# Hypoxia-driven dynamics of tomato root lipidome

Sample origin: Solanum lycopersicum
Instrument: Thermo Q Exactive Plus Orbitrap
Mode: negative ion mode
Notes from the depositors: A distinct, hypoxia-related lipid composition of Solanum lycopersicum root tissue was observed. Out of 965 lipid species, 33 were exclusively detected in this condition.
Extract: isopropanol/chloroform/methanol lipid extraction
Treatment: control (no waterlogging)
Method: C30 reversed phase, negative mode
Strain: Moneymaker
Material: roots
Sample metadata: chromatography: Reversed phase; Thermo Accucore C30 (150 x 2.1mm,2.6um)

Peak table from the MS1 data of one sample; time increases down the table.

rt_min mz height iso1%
10.63 857.5180 1.1e6 49
10.70 132.9221 1.7e6 -
10.71 693.4497 6.2e5 42
10.72 564.4030 8.8e5 32
10.73 100.9321 1.1e6 -
10.76 808.5131 1.0e6 49
10.83 132.9221 1.6e6 -
10.96 736.4920 1.2e7 46
11.04 132.9221 1.9e6 -
11.06 116.9194 6.7e5 -
11.10 743.4868 2.2e6 42
11.19 132.9221 2.4e6 -
11.19 156.9799 6.2e5 4
11.20 158.9743 1.2e7 3
11.20 159.9744 1.3e6 -
11.20 826.5295 1.3e6 47
11.22 872.5192 2.3e6 58
11.23 758.5419 1.0e7 45
11.25 116.9196 6.1e5 -
11.26 132.9221 2.4e6 -
11.26 845.5180 1.4e6 50
11.34 100.9321 1.7e6 -
11.38 116.9194 1.0e6 -
11.39 145.9224 8.5e5 11
11.40 115.9192 8.3e6 0
11.40 144.9222 7.6e6 1
11.40 116.9270 4.4e6 -
11.40 132.9221 2.9e6 -
11.40 100.9321 1.8e6 -
11.40 226.9779 6.9e5 -
11.40 258.9006 6.2e5 -
11.41 212.9101 1.4e6 -
11.45 116.9196 7.8e5 9
11.46 112.9841 2.2e7 2
11.55 132.9221 8.3e5 -
11.67 788.5445 8.1e5 48
11.68 828.5665 1.8e6 -
11.71 826.5600 1.3e7 50
11.71 800.5444 4.0e6 49
11.71 757.5022 7.6e5 -
